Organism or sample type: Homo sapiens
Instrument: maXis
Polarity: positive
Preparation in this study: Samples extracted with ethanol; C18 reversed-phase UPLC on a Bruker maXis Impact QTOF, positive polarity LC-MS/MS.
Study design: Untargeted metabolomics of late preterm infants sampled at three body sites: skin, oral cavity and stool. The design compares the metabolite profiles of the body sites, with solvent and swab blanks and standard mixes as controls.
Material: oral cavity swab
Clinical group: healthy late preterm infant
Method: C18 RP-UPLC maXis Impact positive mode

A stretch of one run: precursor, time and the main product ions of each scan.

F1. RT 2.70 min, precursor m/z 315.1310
mz,RelativeIntensity
149.064,100
105.037,38
150.068,10
106.040,3

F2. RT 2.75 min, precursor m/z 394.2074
mz,RelativeIntensity
201.129,100
183.118,69
120.084,48
166.091,32
102.058,25
156.107,21
72.084,13
84.048,11
138.095,10
184.120,6
202.132,6
229.125,5
149.063,4
167.075,4
211.112,4
121.088,4
155.122,3
103.057,3
265.162,3

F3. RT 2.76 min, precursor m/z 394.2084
mz,RelativeIntensity
201.129,100
183.118,71
120.084,51
166.092,38
102.058,32
156.106,29
72.083,19
84.048,14
138.094,14
202.132,11
184.117,8
211.116,7
121.088,5
185.170,5
265.160,4
149.064,4
155.121,4
229.126,4
103.057,3
167.080,3
86.098,3
131.054,3
295.176,2
182.086,2
203.136,2
201.058,2
84.084,2

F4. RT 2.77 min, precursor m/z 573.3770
mz,RelativeIntensity
248.131,100
199.186,86
227.181,81
147.081,71
86.099,23
130.054,18
347.203,17
326.253,17
201.129,17
337.115,17
228.185,15
231.104,13
365.144,13
329.193,12
427.301,11
249.133,10
230.119,10
200.188,9
170.050,8
173.133,7
573.377,6
261.117,5
213.094,5
314.214,4
555.368,4
72.086,4
250.141,4
366.152,4
148.082,3
213.167,3
409.296,3
338.120,3
311.180,3
119.087,3
296.209,3
241.093,3

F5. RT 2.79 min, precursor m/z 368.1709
mz,RelativeIntensity
159.096,100
144.085,31
132.085,30
130.069,18
162.060,15
170.065,14
160.098,10
136.080,10
351.143,6
142.070,6
133.087,4
145.087,4
84.963,3
205.042,2
208.064,2
131.073,2

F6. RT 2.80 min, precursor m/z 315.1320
mz,RelativeIntensity
149.064,100
105.037,32
150.067,11
106.041,3

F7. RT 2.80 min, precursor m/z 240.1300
mz,RelativeIntensity
126.058,100
105.037,26
240.132,25
95.052,13
163.080,8
95.089,6
139.133,6
97.069,5

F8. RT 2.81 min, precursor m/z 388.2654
mz,RelativeIntensity
89.063,100
133.090,71
177.117,22
371.237,12
134.094,5
90.066,4
327.210,3
167.073,3
131.074,3
87.049,3
221.143,2
205.100,2
245.079,2

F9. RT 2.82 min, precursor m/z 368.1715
mz,RelativeIntensity
159.097,100
144.085,29
132.085,29
136.080,28
130.070,22
170.066,19
89.064,13
188.074,13
162.059,9
133.089,8
160.100,7
142.069,7
366.149,5
249.125,5
351.147,5
146.064,5
84.959,4
160.081,4
145.086,4
187.033,4
134.102,3
119.052,3
227.063,3
262.104,3
123.050,3
167.038,3
245.070,3
115.059,3
209.053,3
208.065,3
244.086,3
323.155,2

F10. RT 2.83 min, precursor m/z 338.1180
mz,RelativeIntensity
143.122,100
72.084,43
120.085,43
166.091,37
338.121,12
144.124,11
171.118,9
149.063,8
103.057,6
121.088,6
105.033,5
249.120,4
167.095,4
237.128,4
201.061,4
215.031,4
127.094,3
265.164,3
73.088,3
217.085,3
181.057,3
132.086,3

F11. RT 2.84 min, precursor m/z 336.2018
mz,RelativeIntensity
143.122,100
120.084,52
72.084,34
166.091,20
149.065,17
105.037,13
171.117,12
144.126,6
150.069,6
121.088,6
86.099,4
151.072,4
167.037,4
161.063,4
233.077,4
103.056,4
160.076,3
197.018,3

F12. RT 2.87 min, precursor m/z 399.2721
mz,RelativeIntensity
286.185,100
141.106,75
169.103,74
70.068,31
233.125,26
189.128,24
173.101,23
201.097,22
287.188,18
86.099,17
197.019,13
183.154,13
215.030,13
175.081,12
251.135,11
149.068,11
219.106,10
105.038,10
211.151,9
399.274,8
142.111,8
170.103,7
181.093,7
167.075,7
189.095,7
126.062,7
158.078,6
179.007,6
282.192,5
151.042,5
288.181,5
155.061,5
187.110,5
145.106,5
87.105,5
171.123,5

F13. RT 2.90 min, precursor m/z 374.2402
mz,RelativeIntensity
215.145,100
197.135,56
86.099,55
129.070,23
102.058,22
170.123,18
84.047,15
132.105,11
216.148,9
149.064,8
198.136,6
225.125,4
245.193,4
105.037,3
243.142,3
141.071,3
152.113,3
69.075,2
169.135,2

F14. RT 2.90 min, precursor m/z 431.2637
mz,RelativeIntensity
151.043,100
303.095,89
229.127,28
86.100,26
159.082,23
201.129,20
132.106,16
123.048,15
203.144,15
187.076,13
165.060,11
139.043,10
147.048,10
181.055,9
285.084,9
304.103,8
207.069,7
247.092,7
149.063,6
193.054,5
229.086,4
157.139,4
183.118,4
300.162,4
163.039,3
152.046,3
204.150,3
202.134,3
135.048,3
215.072,3
267.063,2
153.059,2
173.065,2
229.166,2

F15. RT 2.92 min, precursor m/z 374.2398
mz,RelativeIntensity
215.146,100
86.100,75
197.134,59
102.059,27
84.047,25
129.071,24
170.122,23
149.064,17
132.107,13
216.148,7
105.037,6
245.195,5
198.138,5
169.139,4
152.112,4
177.060,3
215.029,3
123.048,3
243.138,3
150.068,2
215.061,2
171.129,2
180.036,2
87.101,2

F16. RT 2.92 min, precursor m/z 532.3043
mz,RelativeIntensity
532.304,100
120.085,56
175.124,20
305.170,19
158.098,13
183.119,9
190.102,7
121.088,5
337.116,4
306.177,4
262.161,3
116.076,3
322.194,3
115.092,2
133.102,2
515.284,2
181.057,2
229.163,2
271.102,2
130.102,2
201.128,2
263.148,2
112.092,2
113.075,2
285.122,2
299.126,2
303.096,2
490.283,2
155.119,2
137.064,1
211.114,1
287.154,1
260.148,1
187.081,1
191.103,1
233.083,1

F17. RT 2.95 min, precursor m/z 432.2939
mz,RelativeIntensity
133.090,100
89.063,83
177.117,35
415.267,18
134.095,9
231.063,5
221.145,5
87.047,4
327.207,4
249.073,4
283.181,3
90.066,3
133.060,3
416.274,3
151.042,3
158.124,2
107.074,2
285.076,2
178.122,2
371.234,2

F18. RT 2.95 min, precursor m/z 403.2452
mz,RelativeIntensity
131.085,100
253.174,48
183.155,33
211.160,32
70.068,28
324.206,26
112.091,16
159.081,16
367.256,15
350.229,15
136.079,13
387.280,11
270.201,9
115.090,9
86.100,8
247.034,8
165.060,8
182.087,7
87.058,7
281.157,7
254.177,7
113.075,6
132.089,6
184.157,6
341.277,6
194.093,6
352.244,6
257.172,5
274.197,5
339.260,5
228.183,5
249.075,5
324.707,5
157.112,4
141.107,4
185.111,4

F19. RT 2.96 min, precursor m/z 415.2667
mz,RelativeIntensity
89.063,100
133.090,56
142.127,18
177.117,13
239.134,12
247.113,9
231.062,7
202.114,5
87.049,4
249.073,4
105.036,4
233.085,4
90.067,4
145.056,3
239.063,3
235.081,3
203.075,3

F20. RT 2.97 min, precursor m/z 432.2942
mz,RelativeIntensity
247.119,100
157.139,18
70.069,17
248.122,14
86.100,12
89.063,10
133.090,8
249.116,7
150.064,3
177.118,2
185.133,2
153.107,2

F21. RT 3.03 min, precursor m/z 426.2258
mz,RelativeIntensity
217.089,100
129.106,98
240.142,37
120.084,32
86.100,29
157.139,28
84.048,26
245.085,24
157.064,22
181.065,22
102.058,21
294.188,18
199.076,12
185.134,12
180.995,12
277.161,12
84.084,11
267.164,11
258.152,10
173.098,10
101.065,10
219.156,10
88.043,9
423.239,9
405.223,8
105.035,8
235.093,7
239.095,7
183.080,7
241.141,7
154.053,6
155.087,6
136.044,6
408.254,6
130.109,6
243.145,6

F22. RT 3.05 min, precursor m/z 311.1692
mz,RelativeIntensity
149.065,100
105.038,31
126.058,10
151.046,9
311.167,8
309.174,5
110.076,4
211.083,4
95.051,4
249.095,4
223.094,4
217.086,3
125.067,3
93.073,3
137.064,3
158.121,3

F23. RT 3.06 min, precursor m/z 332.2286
mz,RelativeIntensity
149.065,100
173.133,41
105.037,25
86.100,23
150.068,9
128.111,3
132.106,3
174.137,3
201.131,3

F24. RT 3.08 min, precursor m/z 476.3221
mz,RelativeIntensity
133.090,100
89.063,74
177.117,34
459.294,15
134.093,6
87.047,5
221.144,4
90.067,4
460.298,4
267.167,4
229.161,3
327.212,3
265.147,3
107.074,3
131.073,2
233.084,2
371.235,2
175.104,2

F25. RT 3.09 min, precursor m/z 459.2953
mz,RelativeIntensity
89.063,100
133.090,90
177.119,23
233.086,10
134.094,7
181.054,7
131.078,7
87.048,6
246.136,6
149.065,6
200.137,6
105.039,5
178.122,4
90.066,4
253.148,4
237.049,4
283.182,4
120.087,4
187.092,4
273.111,4
259.089,3
285.078,3

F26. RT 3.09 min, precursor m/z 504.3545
mz,RelativeIntensity
303.096,100
151.043,74
133.090,36
181.056,27
131.055,23
89.062,22
177.117,18
304.101,17
165.059,15
459.293,13
207.108,13
163.081,12
317.150,11
267.169,11
152.047,11
285.083,10
504.357,10
337.117,9
193.057,8
132.108,8
147.049,8
265.149,7
293.146,7
203.144,7
221.144,7
182.056,7
207.072,7
139.047,6
205.094,6
127.042,6
233.082,6
261.124,6
153.063,6
178.122,6
145.055,5
285.120,5

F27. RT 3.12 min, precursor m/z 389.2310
mz,RelativeIntensity
159.097,100
170.066,39
200.149,23
132.085,22
130.070,21
255.157,20
272.185,18
86.100,17
187.093,17
173.135,16
144.085,15
147.118,14
201.129,13
227.162,13
160.099,11
157.066,10
181.057,7
219.109,6
130.089,6
198.135,6
260.205,6
145.082,6
115.055,5
129.107,5
142.070,5
183.116,5
203.147,5
168.087,4
229.125,4
143.124,4
141.108,4
202.132,4
125.112,4
165.061,4
84.085,4
160.079,4

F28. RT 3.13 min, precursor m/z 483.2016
mz,RelativeIntensity
481.277,100
205.092,30
207.109,21
181.056,12
219.108,10
127.043,9
187.084,8
206.100,7
167.077,5
192.083,5
175.081,5
267.165,4
124.044,4
159.088,4
145.054,4
239.130,4
233.122,3
231.105,3
151.045,3
239.093,3
285.117,3
226.099,3
261.120,3
201.098,3
253.096,3
86.101,3
225.095,3
303.133,3
249.123,3
321.140,3
255.107,3
215.071,3
160.091,3
85.031,3
197.104,3
285.070,3

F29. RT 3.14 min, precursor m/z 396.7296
mz,RelativeIntensity
120.085,100
183.118,51
287.159,40
201.130,23
102.058,19
84.048,18
241.137,15
158.101,15
138.096,15
304.178,15
72.084,13
156.108,11
243.143,11
112.090,9
121.088,8
322.197,8
245.135,8
115.090,7
185.112,7
288.161,7
165.106,6
86.101,6
168.088,6
103.058,6
262.159,6
155.122,5
184.119,5
113.073,5
286.161,5
242.138,5
269.132,5
132.105,5
197.134,5
202.134,4
140.087,4
70.069,4

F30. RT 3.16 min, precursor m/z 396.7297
mz,RelativeIntensity
120.085,100
183.118,67
287.159,44
201.130,40
72.085,28
84.048,24
112.091,18
102.059,17
215.029,15
138.096,15
86.101,13
304.182,13
241.136,12
158.103,11
113.075,10
149.064,9
243.143,9
185.111,9
115.091,8
156.106,8
70.069,8
121.088,8
132.108,8
181.056,8
322.194,7
270.134,7
245.133,7
288.163,7
197.132,7
103.058,7
165.109,6
286.160,6
197.020,6
395.225,6
95.065,6
179.008,6
